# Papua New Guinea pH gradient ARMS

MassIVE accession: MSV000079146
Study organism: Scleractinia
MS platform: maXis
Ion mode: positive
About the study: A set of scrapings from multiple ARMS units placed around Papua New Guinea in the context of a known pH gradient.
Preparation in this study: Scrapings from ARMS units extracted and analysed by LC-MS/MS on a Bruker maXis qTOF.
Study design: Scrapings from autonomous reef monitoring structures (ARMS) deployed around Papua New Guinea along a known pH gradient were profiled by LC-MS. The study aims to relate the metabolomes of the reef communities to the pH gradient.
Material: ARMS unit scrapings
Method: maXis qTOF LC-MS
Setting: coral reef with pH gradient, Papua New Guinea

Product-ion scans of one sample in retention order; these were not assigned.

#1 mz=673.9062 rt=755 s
130.0324 160
201.0171 766
227.0274 957
243.0042 148
266.0492 1000
267.0530 255
295.0318 160
305.0825 148
323.2578 151
337.0394 535
363.0497 166
376.0828 197
401.1381 151
403.2778 160
431.0625 157
448.0540 145
470.1121 151
499.0805 151
505.3000 145
605.7346 172
671.8258 234
671.8619 169

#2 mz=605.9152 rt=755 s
91.0096 148
130.0303 151
152.1578 139
159.0158 117
172.1706 127
198.0412 213
201.0174 536
227.0279 1000
244.0221 93
266.0516 593
267.0529 132
275.2240 127
304.0750 110
337.0357 158
337.1540 96
349.2824 96
363.0611 98
364.0555 129
367.0316 115
402.0653 110
410.2995 117
603.6202 124

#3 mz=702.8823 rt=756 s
91.0099 23
159.0165 138
165.1478 21
174.9929 24
217.0005 26
227.0275 1000
228.0316 89
229.0290 46
229.7440 28
249.2361 24
295.0365 114
296.0380 26
363.0502 310
364.0565 51
365.0484 28
431.0604 116
433.0698 23
447.0963 21
499.0693 40
503.1469 26
566.7444 28
567.0755 33

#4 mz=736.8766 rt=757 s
159.0177 326
227.0265 1000
227.0666 133
228.0395 119
295.0312 230
328.9886 131
353.0246 156
363.0471 575
431.0587 625
499.0631 188
499.1409 133
499.4834 133
543.0571 128
567.0820 279
569.1068 119
635.0883 269
642.2819 136
665.7587 119
666.7364 195
667.7487 121
703.1051 422
733.8577 175

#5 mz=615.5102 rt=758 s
159.0163 921
174.9991 984
216.9919 730
218.9914 1000
227.0256 841
228.2212 746
254.1291 714
303.3340 873
314.3716 746
335.0439 762
337.3944 778
345.3012 952
359.3868 921
360.3951 873
395.0094 825
430.0417 825
461.4767 667
481.2297 810
507.4497 714
513.6566 889
558.0900 682
566.4349 889

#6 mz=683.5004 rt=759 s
159.0197 194
216.9971 120
222.0490 116
227.0275 259
363.0586 174
373.3252 139
465.0568 127
482.3727 132
557.4632 123
571.0808 118
612.7814 164
614.7723 181
615.7147 1000
615.8156 111
615.8502 130
616.7129 671
617.7083 171
647.7793 118
648.3113 125
664.8913 111
681.6270 118
681.8896 118

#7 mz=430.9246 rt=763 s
91.0054 114
120.9453 44
128.0043 70
130.0323 55
158.9870 55
159.0126 1000
160.0152 72
162.9518 51
164.9449 45
177.0331 44
189.0723 47
192.0564 41
226.0252 61
227.0235 259
228.0312 62
229.1060 58
231.1110 71
232.1265 63
233.1116 101
392.2818 41
415.3960 46
429.3907 40

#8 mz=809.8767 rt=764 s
135.1454 152
150.1754 708
151.1792 197
159.0121 260
201.0148 281
227.0222 1000
266.0507 328
297.0538 152
299.2226 152
337.0345 391
363.0402 549
373.3478 170
402.0648 215
405.1473 161
431.0626 230
447.0112 179
470.0728 409
473.0525 209
541.0604 176
577.1050 158
635.0750 152
670.8696 155

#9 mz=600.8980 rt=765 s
159.0052 165
164.9456 77
201.0017 61
227.0101 1000
228.0099 62
229.2043 73
295.0180 119
298.9815 61
327.0052 49
330.9875 59
363.0190 332
431.0269 250
432.0593 57
435.0015 49
441.0422 50
499.0358 241
501.0557 74
503.0091 55
567.0274 105
571.2768 50
598.5573 66
598.6444 61

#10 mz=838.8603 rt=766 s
158.9956 107
165.1764 40
218.9691 30
226.9967 452
228.0004 32
295.0004 62
295.9995 36
362.9979 440
364.0009 69
365.0000 52
402.0377 29
430.2489 35
431.0012 1000
432.0008 32
433.0056 48
437.2711 40
499.0057 185
567.0092 103
569.5301 35
635.0070 92
635.9924 34
702.7780 35

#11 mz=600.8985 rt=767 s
96.8940 94
158.9935 101
160.9952 70
171.1514 77
226.9965 1000
227.9996 152
242.9669 71
294.9990 130
362.9989 388
364.0052 133
431.0025 346
431.9996 130
433.0029 67
434.9808 100
451.2874 67
463.2686 97
474.5348 87
499.0152 73
500.0115 69
501.0219 69
567.9803 71
568.0182 85

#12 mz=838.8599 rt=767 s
158.9846 123
226.9815 859
294.9799 226
295.9777 76
362.9795 820
363.9940 47
364.9753 65
425.1858 52
430.9770 1000
431.9780 121
433.2141 48
498.9759 485
499.9684 49
566.8903 52
566.9727 141
609.9589 48
634.9711 131
642.2530 48
702.7573 62
702.9798 121
834.5668 49
835.6826 57

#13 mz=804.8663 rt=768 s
150.1516 170
226.9843 960
275.1350 191
294.9836 276
362.9748 292
363.9858 156
430.9808 1000
431.9804 138
462.9358 172
498.9696 329
530.9489 133
531.9453 138
566.9760 196
567.9665 135
634.9777 220
665.6511 162
667.6698 135
702.9476 178
702.9854 141
770.9681 228
801.7483 135
802.6954 149

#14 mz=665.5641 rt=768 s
158.9875 354
159.9875 118
200.9810 104
216.9554 110
226.9842 1000
227.9892 106
243.9746 154
256.9863 120
294.9745 169
352.9642 116
362.9796 335
364.9851 104
397.2835 116
404.9689 102
413.3281 124
430.9769 256
472.9623 102
480.9283 138
495.3427 106
498.9675 122
529.3977 104
566.9774 112

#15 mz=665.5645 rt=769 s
158.9758 385
226.9705 1000
227.9760 190
265.9890 84
294.9658 82
329.2667 73
352.9352 79
354.9201 124
362.9552 335
363.9496 81
396.4121 75
397.2288 73
408.9284 79
422.9373 106
430.9507 342
487.0612 95
498.9396 81
566.9333 79
568.9349 104
655.6157 93
662.8332 93
663.5948 82

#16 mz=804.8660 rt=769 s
51.0521 92
158.9764 184
183.8518 116
226.9696 1000
242.9450 107
286.9228 96
290.1989 88
362.9587 182
372.2203 96
430.9550 357
432.9612 108
493.1548 99
498.9485 114
530.8885 90
530.9757 108
566.9435 215
634.9312 195
665.6033 114
666.9007 94
676.9091 105
702.9228 116
770.9171 121

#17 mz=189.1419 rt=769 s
119.0816 136
120.9699 174
129.9705 148
134.1082 1000
135.1050 136
146.1100 200
147.1148 122
148.1183 58
149.1321 898
150.1320 159
158.1008 78
173.1214 136

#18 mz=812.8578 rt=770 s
135.1165 134
150.1395 1000
150.1722 161
173.0899 137
200.9669 151
226.9688 488
265.9875 212
337.0188 127
378.9305 190
382.3682 144
404.9497 149
420.9162 151
430.9478 210
469.9641 337
472.9517 195
488.9297 161
498.9529 124
540.9327 168
608.9321 307
609.9138 129
674.6326 134
810.4719 141

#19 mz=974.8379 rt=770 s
158.9671 189
226.9549 582
265.9690 77
294.9483 80
362.9378 530
399.2910 76
430.9273 1000
443.9377 82
476.0059 82
498.9191 409
558.8735 100
566.9112 448
567.9058 134
570.8785 86
634.4604 83
634.8942 298
702.8887 280
703.9108 89
770.5651 90
770.8733 102
776.8650 108
906.8445 115

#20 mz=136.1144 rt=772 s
91.0698 74
93.0717 92
93.0870 54
94.0799 116
103.0672 66
105.0783 53
106.0827 325
106.0985 54
107.0888 64
107.1048 44
118.0792 50
119.0848 67
119.8636 27
120.0999 1000
121.1074 965
122.1056 51
125.1036 68
132.1068 73
134.1181 383

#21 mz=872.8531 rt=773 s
158.9893 94
200.9922 80
226.9889 1000
242.9642 92
362.9881 190
385.3015 96
430.9879 321
459.2571 85
469.9998 78
498.9847 188
566.9880 190
593.3612 87
599.0132 89
627.9843 94
634.9817 134
702.9785 120
732.7217 80
739.5931 80
770.9962 91
803.7260 87
839.9676 80
869.8746 84

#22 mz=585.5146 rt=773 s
107.9863 146
122.1123 127
133.1179 180
149.1597 114
158.9870 122
160.9901 111
200.9847 212
201.0854 138
226.9876 1000
228.2236 135
242.9676 170
243.9847 279
245.0236 146
257.2292 141
296.0025 146
315.1821 164
315.2811 141
337.0361 135
404.9755 125
519.3616 114
581.3887 149
582.6948 141

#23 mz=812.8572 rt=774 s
107.9781 173
150.1514 1000
151.1543 218
151.1881 187
173.1018 159
174.9661 187
226.9885 344
240.1411 179
294.9829 173
362.9928 254
402.0045 304
404.9836 190
430.9915 355
470.0074 254
472.9785 207
473.0210 184
540.9839 539
566.9954 369
606.0024 240
608.9949 193
628.0241 159
679.9987 204

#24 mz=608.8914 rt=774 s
158.9639 276
200.9508 734
226.9529 857
227.9512 347
242.9226 253
243.0522 195
243.9435 136
265.9622 555
267.9701 179
270.9740 175
294.9361 188
334.9663 192
336.9269 1000
362.9167 169
363.9423 166
379.8966 146
402.9538 146
404.9156 260
408.8906 162
430.9049 328
472.9062 166
534.8369 205

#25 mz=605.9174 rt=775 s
129.9922 346
174.9396 206
197.9742 209
200.9532 1000
226.9522 974
227.9512 157
230.0624 147
232.9240 199
265.9628 647
266.9676 203
267.0977 157
294.9338 157
299.1976 206
336.9243 170
360.8923 183
362.9198 163
369.1968 170
375.9425 170
401.9518 180
528.9022 177
569.8757 186
602.5378 154

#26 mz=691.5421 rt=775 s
159.9655 144
200.9491 125
216.9238 386
226.9522 1000
227.9561 186
228.9619 142
281.9384 178
294.9423 215
336.9318 142
365.1430 142
388.2510 125
430.9181 259
434.9020 137
470.9403 135
472.9118 235
475.3776 135
485.9937 135
502.8804 164
522.6138 127
540.8972 125
575.7440 135
689.1616 200

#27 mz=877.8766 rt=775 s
158.9637 349
226.9511 1000
265.9646 238
334.9590 143
336.9262 241
362.9276 479
401.9407 339
412.8521 172
430.9150 431
469.9346 209
472.9022 193
498.9051 180
533.3282 169
537.9362 206
540.9236 140
566.8882 196
597.2587 143
605.9008 201
608.8795 262
624.8414 143
665.5562 190
744.8810 169

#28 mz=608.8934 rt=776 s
109.9667 74
129.9852 203
132.9876 96
135.0057 100
158.9613 365
200.9514 1000
226.9505 550
228.9646 82
242.9227 176
265.9551 200
266.9699 102
268.9415 98
270.9754 80
294.9573 87
295.9630 116
319.9630 102
336.9251 111
362.9347 91
483.1759 98
569.3808 76
579.1290 87
605.3737 80

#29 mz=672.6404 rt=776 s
129.9865 361
158.9641 823
200.9528 587
219.0020 180
226.9488 1000
228.9447 244
242.9184 205
251.1953 194
265.9606 799
295.2445 180
302.9890 226
336.9248 170
353.1565 201
362.9279 251
404.9195 173
421.3137 219
430.9129 300
432.9239 194
510.5718 177
605.4667 180
668.5673 223
670.9623 209

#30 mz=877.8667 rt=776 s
226.9511 1000
227.9538 137
294.9470 142
333.2015 155
336.9356 147
364.9333 147
379.9270 134
430.9132 224
431.9140 134
469.9233 247
472.9087 232
498.9143 142
537.9140 237
540.8918 268
566.8871 250
580.9839 139
605.9015 222
608.8914 175
634.8655 152
651.8713 139
673.8945 399
676.8727 183

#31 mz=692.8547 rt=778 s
135.0009 153
158.9626 244
200.9481 211
216.9214 228
226.9499 1000
265.9662 156
284.9363 142
286.9016 181
336.9189 244
350.2223 158
354.9035 158
355.0622 128
362.9259 547
362.9584 125
435.3001 133
437.3371 131
505.3007 153
540.9048 133
630.4586 139
639.8933 164
659.4685 125
690.6301 136

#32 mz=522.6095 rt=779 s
123.1138 318
135.0585 318
143.0914 344
158.1145 305
158.9631 338
181.0829 305
199.1394 391
200.9514 364
226.9501 1000
230.9225 391
242.2047 344
263.1818 371
267.0802 298
270.9745 464
292.2147 338
298.9243 391
307.2444 377
319.8980 358
374.2974 569
453.2061 397
467.3731 351
513.8899 331

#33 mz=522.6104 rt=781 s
107.9636 211
173.1269 317
187.1477 245
195.1127 231
199.1532 293
200.9512 370
202.9968 317
211.1442 308
226.9455 1000
232.0425 211
250.1606 240
255.2161 293
270.3085 317
282.2842 240
313.3849 259
337.1679 211
366.8846 221
374.3019 240
433.2541 221
439.7906 231
483.7732 264
520.3882 288

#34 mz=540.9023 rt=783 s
91.0640 107
123.0382 118
123.1088 135
129.9885 135
135.0018 238
147.1182 129
158.1113 109
158.9622 289
174.9511 113
198.9616 129
200.9482 1000
201.9489 122
208.8881 109
226.9491 325
243.9462 156
247.1221 107
265.9565 178
283.2807 120
294.9379 111
336.9181 193
482.3807 109
538.6409 116

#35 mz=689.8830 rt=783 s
216.9182 153
226.9485 1000
226.9761 138
239.1223 143
265.9588 264
336.9276 184
352.8904 315
362.9290 269
404.9117 177
418.9281 140
420.8794 189
430.9104 363
469.9146 317
472.9024 169
473.3619 169
488.8743 247
536.9051 133
538.0170 131
540.8972 242
546.8936 138
556.3824 138
686.5482 140

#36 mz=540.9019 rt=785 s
105.9522 81
106.9469 68
130.9881 84
135.0021 74
158.9628 209
159.9658 82
175.0303 94
193.0434 82
200.9498 1000
201.9498 70
225.1449 77
226.9492 339
230.9241 68
242.9265 81
265.9478 73
268.9226 82
281.1371 77
311.9229 68
336.9325 101
353.1943 70
538.5795 84
538.6307 76

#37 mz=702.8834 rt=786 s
158.9614 94
226.9489 1000
227.9523 50
228.9519 24
294.9363 130
295.9378 21
362.9245 296
430.9105 154
498.8970 38
566.8904 38

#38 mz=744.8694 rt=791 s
107.9623 126
158.9619 281
174.9364 157
200.9474 547
212.0361 126
226.9467 1000
227.9500 128
242.9278 261
253.0904 115
294.9316 135
336.9231 896
337.9172 179
362.9231 227
381.2990 116
404.9104 373
430.9080 571
442.8712 129
446.8807 139
472.8878 120
498.8833 120
608.8942 116
635.8173 176

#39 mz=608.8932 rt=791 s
106.9492 37
158.9611 138
159.9643 46
174.9353 104
200.9479 1000
201.9547 111
226.9459 301
242.9194 65
244.9249 42
294.9330 72
298.9128 38
336.9177 182
337.9417 75
362.9238 100
378.9009 38
404.9052 55
404.9561 51
488.8355 44
538.3806 38
566.8561 40
594.7979 39
606.4112 43

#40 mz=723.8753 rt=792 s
158.9604 261
200.9505 118
226.9464 1000
227.9545 100
242.9201 106
294.9370 149
336.9235 94
362.9313 246
365.9310 96
367.1731 102
404.9090 114
430.9070 153
446.8831 118
472.8921 143
501.3139 124
540.8840 110
587.8628 141
608.8801 232
609.8805 202
638.8358 90
676.8482 140
676.8817 126

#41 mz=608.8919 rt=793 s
158.9594 97
168.8623 41
174.9579 44
200.9480 1000
200.9863 50
201.9505 36
202.9549 44
226.9471 414
240.9056 38
242.9185 111
257.1564 43
270.9809 42
288.9101 50
294.9321 42
310.9268 43
336.9246 229
337.9199 38
430.9069 47
446.2030 37
446.8900 74
508.8698 41
537.8142 42

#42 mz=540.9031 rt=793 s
106.9515 124
108.9531 58
135.0013 64
158.9603 300
174.9478 67
200.9480 1000
201.9496 48
226.9453 265
227.9472 61
240.8902 53
242.9346 64
243.9299 53
288.9144 88
304.8855 51
306.8817 114
310.9270 53
362.9204 54
362.9647 72
372.8822 51
375.1569 74
389.8695 54
537.2421 52

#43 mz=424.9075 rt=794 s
90.9797 214
140.9208 122
152.9441 160
158.9594 314
183.0721 100
194.9325 144
195.0649 114
197.1971 127
220.9330 1000
221.9384 176
226.9511 165
232.9219 163
238.9472 152
240.8922 130
242.8856 130
278.9030 117
288.9262 266
289.9181 119
290.9310 152
293.1497 184
354.9139 138
422.1893 119

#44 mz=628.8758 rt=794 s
90.9729 43
106.9524 47
158.9617 142
176.9707 45
177.0846 55
200.9570 44
218.9179 49
220.9323 251
221.9377 95
226.9505 169
260.9415 43
288.9199 1000
289.9317 85
292.9204 44
306.9314 59
356.9059 198
358.9115 74
398.8894 66
414.8484 45
424.9109 80
483.0323 52
626.3893 46

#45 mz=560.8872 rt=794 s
90.9788 52
158.9598 60
218.9444 62
220.9325 731
222.9304 53
226.9502 239
288.9201 1000
289.9235 78
290.9303 94
291.9869 48
292.9010 84
298.8886 62
330.9107 75
334.8941 63
337.9348 60
340.9268 48
352.8921 63
356.9113 55
372.9129 51
388.8870 62
418.8835 62
436.8810 54

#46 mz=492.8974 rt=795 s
90.9786 143
111.0412 64
133.0854 51
188.9265 56
216.9377 63
220.9316 1000
221.9344 84
226.9466 51
258.0305 63
288.9203 468
291.9243 47
300.9143 80
330.8962 49
336.8820 54
344.9071 48
350.8920 45
352.8884 57
358.2888 48
382.0919 57
396.8553 51
398.8879 62
462.8215 50

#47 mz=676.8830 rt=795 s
158.9619 323
200.9500 1000
202.9566 152
218.9208 186
220.9341 168
226.9499 689
226.9826 220
242.9240 242
243.9388 165
288.9198 270
294.9361 245
304.8982 177
336.9243 466
340.9048 174
340.9305 317
403.8919 161
404.9191 224
405.9183 165
482.8355 177
576.9667 183
582.9049 177
588.8204 177

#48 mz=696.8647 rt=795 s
158.9608 194
160.9669 75
201.9541 72
218.9355 76
220.9292 299
226.9487 504
232.8945 72
242.9305 130
288.9203 1000
289.9220 130
330.9167 71
352.9145 76
356.9076 152
362.9251 123
424.9005 151
466.8820 98
486.8846 85
492.8804 76
498.9117 77
554.8616 73
561.8414 82
662.3452 70

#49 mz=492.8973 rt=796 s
106.9504 96
158.9623 149
194.9343 109
200.9514 120
209.0723 111
220.9329 1000
221.9389 143
226.9476 156
227.9522 82
232.9280 183
240.8861 83
244.8903 80
278.9098 107
286.9034 87
288.9197 571
306.9175 92
412.2583 98
418.8672 83
422.9340 80
444.8542 101
447.3932 82
491.3088 100

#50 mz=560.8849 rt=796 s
90.9780 132
158.9604 150
200.9506 63
201.9485 65
209.9423 72
216.9260 97
220.9326 1000
221.9348 65
226.9506 175
239.1225 62
252.0238 65
288.9193 806
289.9238 93
292.9054 115
318.8768 62
336.9369 62
350.8983 71
352.8847 69
388.7772 65
412.8727 65
418.8792 104
424.8967 80

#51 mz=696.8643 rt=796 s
158.9666 79
220.9372 80
226.9528 195
227.9516 70
242.9225 69
288.9185 1000
289.0987 72
289.9205 75
294.9244 73
350.8836 60
354.8825 72
356.9075 121
392.9085 60
418.8809 92
424.9003 111
426.9298 61
454.8412 72
458.8909 62
476.8804 70
492.8756 102
590.8312 61
690.8364 72

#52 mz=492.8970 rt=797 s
106.9565 190
137.1265 158
174.9354 193
198.9645 180
204.9587 161
214.9104 190
219.0916 152
220.9321 1000
221.9406 225
224.9154 161
226.9554 187
232.9218 171
238.9405 310
288.9198 902
289.9181 180
290.9526 180
316.9843 149
322.9902 146
354.9138 158
358.8616 165
422.7578 155
425.3152 158

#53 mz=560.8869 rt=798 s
158.9617 224
161.0149 222
220.9324 479
226.9485 107
271.8980 111
272.9393 125
288.9189 1000
289.9192 222
290.9203 105
318.8758 90
328.8719 121
346.8762 127
350.8927 99
378.8736 88
387.9025 103
408.8547 99
422.8252 99
428.8688 92
430.8866 115
463.7424 111
476.7977 90
490.8054 101
